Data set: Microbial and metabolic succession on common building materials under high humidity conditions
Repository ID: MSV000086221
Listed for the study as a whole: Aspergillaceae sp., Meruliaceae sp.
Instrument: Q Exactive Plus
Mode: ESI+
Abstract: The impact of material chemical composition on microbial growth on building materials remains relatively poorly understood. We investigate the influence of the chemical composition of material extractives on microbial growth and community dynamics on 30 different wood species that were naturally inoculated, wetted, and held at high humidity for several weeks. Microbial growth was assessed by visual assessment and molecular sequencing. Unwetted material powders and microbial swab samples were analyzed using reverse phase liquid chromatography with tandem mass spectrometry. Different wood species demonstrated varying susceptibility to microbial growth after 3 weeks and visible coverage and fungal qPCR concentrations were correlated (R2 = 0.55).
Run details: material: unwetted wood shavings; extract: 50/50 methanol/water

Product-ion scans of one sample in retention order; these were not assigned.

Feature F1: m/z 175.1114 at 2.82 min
m=75.026 i=5
m=81.033 i=4
m=96.961 i=7
m=113.059 i=4
m=113.964 i=11
m=118.032 i=5
m=128.951 i=9
m=141.054 i=6
m=141.958 i=4
m=149.023 i=100
m=150.027 i=8

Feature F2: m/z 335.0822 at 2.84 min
m=123.044 i=4
m=162.054 i=8
m=163.058 i=8
m=164.060 i=4
m=165.074 i=3
m=208.060 i=54
m=209.064 i=72
m=210.065 i=100
m=211.068 i=13
m=253.076 i=6
m=269.081 i=3
m=271.086 i=17
m=281.071 i=4
m=288.112 i=14
m=290.067 i=9
m=299.081 i=4

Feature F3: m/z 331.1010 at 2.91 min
m=123.044 i=4
m=162.055 i=8
m=164.070 i=3
m=208.060 i=100
m=251.070 i=3
m=269.080 i=11
m=286.107 i=10
m=297.075 i=3

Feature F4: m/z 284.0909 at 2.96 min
m=56.071 i=1
m=98.984 i=1
m=123.044 i=6
m=124.999 i=1
m=160.977 i=2
m=161.096 i=4
m=162.055 i=12
m=174.055 i=11
m=191.070 i=2
m=191.089 i=2
m=221.985 i=1
m=225.090 i=4
m=237.095 i=7
m=253.086 i=5
m=268.087 i=1
m=282.076 i=2
m=284.091 i=100

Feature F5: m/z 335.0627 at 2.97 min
m=123.044 i=5
m=124.047 i=3
m=162.054 i=13
m=163.058 i=11
m=164.059 i=8
m=208.060 i=48
m=209.063 i=60
m=210.065 i=100
m=211.068 i=11
m=253.076 i=9
m=269.080 i=4
m=271.086 i=16
m=272.088 i=4
m=281.071 i=5
m=288.113 i=10
m=290.066 i=6
m=299.082 i=4

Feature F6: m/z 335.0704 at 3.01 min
m=123.044 i=6
m=124.047 i=3
m=137.060 i=3
m=162.054 i=12
m=163.058 i=10
m=164.059 i=7
m=208.060 i=46
m=209.064 i=70
m=210.065 i=100
m=211.068 i=12
m=253.076 i=9
m=271.086 i=17
m=275.043 i=3
m=281.072 i=3
m=288.114 i=12
m=290.067 i=7
m=299.081 i=5

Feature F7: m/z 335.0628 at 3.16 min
m=123.044 i=8
m=162.055 i=15
m=163.058 i=10
m=164.058 i=3
m=164.071 i=3
m=208.060 i=47
m=209.063 i=78
m=210.065 i=100
m=211.068 i=9
m=243.066 i=4
m=253.076 i=10
m=271.086 i=17
m=272.091 i=3
m=275.042 i=4
m=281.070 i=3
m=288.113 i=11
m=290.065 i=14
m=299.082 i=4

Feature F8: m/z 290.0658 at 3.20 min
m=52.949 i=5
m=79.909 i=5
m=79.988 i=6
m=111.043 i=6
m=120.089 i=7
m=157.084 i=11
m=168.195 i=7
m=194.975 i=8
m=217.989 i=45
m=249.008 i=13
m=290.065 i=100

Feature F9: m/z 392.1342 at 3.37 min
m=149.023 i=100
m=150.027 i=11
m=176.071 i=17
m=188.071 i=28
m=194.082 i=3
m=208.061 i=4
m=222.076 i=18
m=232.996 i=3
m=234.076 i=20

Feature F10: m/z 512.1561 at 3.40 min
m=53.929 i=5
m=88.022 i=6
m=190.999 i=8
m=269.082 i=14
m=314.101 i=100
m=360.105 i=10
m=420.448 i=7

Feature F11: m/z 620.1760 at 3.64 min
m=123.044 i=43
m=144.984 i=7
m=162.055 i=9
m=174.056 i=7
m=206.045 i=92
m=208.060 i=100
m=243.065 i=15
m=259.060 i=42
m=292.888 i=7
m=309.076 i=15
m=326.176 i=9
m=335.056 i=13
m=391.899 i=7
m=405.093 i=8
m=432.105 i=45
m=468.129 i=9
m=506.611 i=7

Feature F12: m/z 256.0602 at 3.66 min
m=74.092 i=2
m=97.004 i=2
m=105.033 i=2
m=137.060 i=3
m=163.076 i=11
m=213.922 i=3
m=256.060 i=100

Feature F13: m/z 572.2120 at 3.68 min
m=137.060 i=39
m=161.060 i=5
m=176.070 i=33
m=188.070 i=98
m=189.073 i=5
m=190.086 i=4
m=194.082 i=5
m=206.081 i=11
m=208.060 i=6
m=222.076 i=73
m=234.076 i=100
m=235.079 i=6
m=252.086 i=24
m=271.096 i=10

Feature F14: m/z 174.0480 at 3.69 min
m=55.935 i=3
m=78.997 i=4
m=96.961 i=12
m=106.992 i=5
m=114.972 i=4
m=117.935 i=4
m=120.080 i=6
m=128.951 i=13
m=135.020 i=4
m=135.946 i=4
m=149.023 i=100

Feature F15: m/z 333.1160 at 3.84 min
m=123.044 i=5
m=137.060 i=3
m=162.055 i=15
m=163.059 i=3
m=164.071 i=3
m=208.060 i=100
m=209.064 i=17
m=251.071 i=6
m=269.081 i=11
m=286.107 i=6
m=288.086 i=5

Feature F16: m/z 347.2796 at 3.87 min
m=75.026 i=100
m=76.026 i=8
m=89.042 i=4
m=93.037 i=11
m=117.073 i=15
m=123.044 i=4
m=181.050 i=5
m=230.211 i=3
m=286.220 i=49
m=287.222 i=20
m=304.229 i=19
m=305.233 i=9

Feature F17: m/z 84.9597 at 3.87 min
m=56.965 i=91
m=57.034 i=70
m=67.016 i=81
m=67.054 i=62
m=84.959 i=100

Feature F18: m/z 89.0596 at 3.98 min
m=56.965 i=60
m=61.029 i=100
m=70.065 i=60
m=72.044 i=89
m=72.081 i=55

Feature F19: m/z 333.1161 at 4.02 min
m=123.044 i=5
m=137.060 i=4
m=149.060 i=5
m=162.055 i=17
m=164.070 i=4
m=208.060 i=100
m=209.064 i=17
m=251.070 i=7
m=269.081 i=9
m=270.084 i=4
m=286.107 i=7
m=288.086 i=4

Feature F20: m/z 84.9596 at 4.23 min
m=56.965 i=100
m=57.034 i=25
m=67.017 i=36
m=67.055 i=21
m=84.960 i=22

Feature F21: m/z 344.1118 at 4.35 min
m=208.060 i=41
m=280.060 i=8
m=298.107 i=25
m=308.055 i=62
m=309.058 i=7
m=326.065 i=100
m=327.068 i=12
m=344.112 i=50

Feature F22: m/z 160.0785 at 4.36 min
m=56.942 i=9
m=72.937 i=14
m=75.026 i=16
m=92.052 i=11
m=92.915 i=3
m=97.029 i=4
m=97.036 i=14
m=97.969 i=31
m=98.915 i=13
m=98.922 i=3
m=101.012 i=4
m=103.013 i=4
m=105.073 i=4
m=106.127 i=4
m=113.964 i=100
m=115.151 i=43
m=118.032 i=22
m=118.839 i=8
m=124.033 i=4
m=127.979 i=4
m=133.065 i=13
m=133.983 i=3
m=141.958 i=12

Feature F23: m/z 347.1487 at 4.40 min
m=75.026 i=100
m=76.025 i=4
m=93.036 i=9
m=117.073 i=15
m=151.039 i=4
m=209.064 i=4
m=210.065 i=4
m=230.212 i=3
m=286.219 i=50
m=287.222 i=18
m=300.113 i=4
m=304.229 i=22
m=305.231 i=9
m=310.062 i=8
m=328.072 i=11

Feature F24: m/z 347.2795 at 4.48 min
m=75.026 i=100
m=76.025 i=8
m=93.036 i=11
m=117.073 i=13
m=123.044 i=3
m=230.212 i=3
m=242.230 i=7
m=286.219 i=45
m=287.222 i=20
m=304.229 i=20
m=305.232 i=4
m=310.059 i=3

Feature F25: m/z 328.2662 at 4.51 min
m=75.026 i=81
m=98.984 i=100
m=117.073 i=16
m=238.808 i=3
m=254.082 i=3
m=282.076 i=6
m=286.219 i=7
m=300.088 i=6
m=302.240 i=4

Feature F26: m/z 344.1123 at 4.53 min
m=162.055 i=8
m=164.070 i=4
m=208.060 i=100
m=209.063 i=6
m=280.060 i=9
m=296.092 i=4
m=298.107 i=62
m=299.111 i=5
m=308.055 i=58
m=309.058 i=8
m=326.065 i=66
m=327.067 i=10
m=344.112 i=65

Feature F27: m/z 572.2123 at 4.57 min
m=115.033 i=3
m=137.060 i=37
m=161.060 i=4
m=176.071 i=41
m=188.070 i=93
m=190.085 i=3
m=206.081 i=6
m=208.061 i=4
m=222.076 i=100
m=222.097 i=5
m=223.078 i=5
m=234.076 i=90
m=235.079 i=3
m=252.087 i=23
m=271.095 i=5
m=303.189 i=3
m=415.720 i=3
m=472.152 i=4

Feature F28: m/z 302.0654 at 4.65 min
m=110.904 i=1
m=152.919 i=2
m=154.062 i=2
m=155.035 i=2
m=165.831 i=1
m=167.070 i=4
m=191.221 i=2
m=211.867 i=2
m=217.980 i=3
m=220.957 i=2
m=222.741 i=2
m=231.032 i=3
m=238.002 i=3
m=245.292 i=2
m=248.873 i=2
m=249.075 i=4
m=252.923 i=3
m=252.946 i=3
m=256.060 i=3
m=256.885 i=4
m=260.938 i=4
m=265.065 i=7
m=269.318 i=9
m=278.106 i=4
m=287.336 i=15
m=292.101 i=5
m=292.137 i=14
m=293.056 i=2
m=297.032 i=24
m=298.007 i=2
m=302.065 i=100

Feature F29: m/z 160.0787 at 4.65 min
m=56.942 i=10
m=72.937 i=14
m=74.042 i=3
m=75.026 i=16
m=92.052 i=13
m=97.969 i=25
m=113.964 i=100
m=118.032 i=24
m=127.979 i=6
m=133.065 i=12
m=136.042 i=4
m=141.959 i=12

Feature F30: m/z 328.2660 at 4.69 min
m=75.026 i=60
m=89.042 i=3
m=98.984 i=100
m=117.072 i=6
m=282.077 i=4

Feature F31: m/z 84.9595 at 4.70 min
m=56.965 i=100
m=57.070 i=23
m=67.017 i=28
m=67.054 i=88
m=84.960 i=44

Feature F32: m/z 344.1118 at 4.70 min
m=162.054 i=8
m=164.070 i=3
m=208.060 i=100
m=209.063 i=5
m=280.060 i=13
m=296.092 i=4
m=298.107 i=56
m=299.111 i=6
m=308.055 i=77
m=309.058 i=12
m=326.065 i=94
m=327.069 i=13
m=344.112 i=56

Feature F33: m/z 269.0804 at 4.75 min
m=65.892 i=9
m=140.111 i=11
m=161.059 i=22
m=177.091 i=80
m=178.095 i=14
m=182.974 i=11
m=184.974 i=15
m=191.101 i=10
m=195.064 i=11
m=195.101 i=100
m=196.105 i=15
m=205.990 i=47
m=210.992 i=19
m=227.070 i=20
m=261.946 i=13
m=269.081 i=65

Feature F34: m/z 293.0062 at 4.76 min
m=98.961 i=4
m=115.039 i=5
m=156.979 i=3
m=157.050 i=37
m=166.964 i=7
m=184.974 i=67
m=192.982 i=7
m=194.969 i=22
m=198.953 i=16
m=198.991 i=4
m=206.993 i=12
m=207.990 i=100
m=210.992 i=17
m=226.001 i=13
m=229.003 i=5
m=232.061 i=3
m=246.075 i=22
m=248.090 i=3
m=250.983 i=4
m=274.070 i=28
m=275.074 i=5

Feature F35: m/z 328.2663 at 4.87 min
m=75.026 i=68
m=98.984 i=100
m=117.073 i=7
m=167.167 i=3
m=254.083 i=4
m=282.076 i=7
m=286.218 i=6
m=300.086 i=5

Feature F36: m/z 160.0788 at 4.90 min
m=56.942 i=8
m=72.937 i=14
m=75.026 i=12
m=92.052 i=9
m=97.969 i=25
m=113.964 i=100
m=118.032 i=19
m=127.979 i=6
m=133.065 i=10
m=136.043 i=3
m=141.959 i=11

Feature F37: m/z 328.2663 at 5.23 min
m=75.026 i=60
m=98.984 i=100
m=117.073 i=5
m=246.860 i=3
m=254.081 i=6
m=282.075 i=15
m=286.220 i=12
m=300.087 i=15

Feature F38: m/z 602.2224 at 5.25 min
m=135.044 i=3
m=137.060 i=16
m=149.060 i=4
m=161.060 i=3
m=167.070 i=21
m=176.070 i=34
m=188.070 i=99
m=189.074 i=3
m=190.086 i=4
m=206.081 i=10
m=208.061 i=11
m=222.076 i=69
m=222.097 i=3
m=234.076 i=100
m=235.079 i=7
m=252.086 i=25

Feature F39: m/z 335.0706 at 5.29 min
m=71.025 i=4
m=79.976 i=4
m=93.953 i=5
m=137.059 i=19
m=138.063 i=7
m=156.062 i=5
m=162.055 i=5
m=167.070 i=9
m=208.060 i=53
m=209.063 i=53
m=210.065 i=100
m=217.895 i=5

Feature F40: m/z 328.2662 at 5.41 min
m=75.026 i=64
m=93.036 i=4
m=98.984 i=100
m=117.073 i=5
m=224.216 i=4
m=246.863 i=5
m=254.082 i=15
m=282.076 i=14
m=286.219 i=7
m=300.086 i=7
m=310.104 i=3
m=316.079 i=4
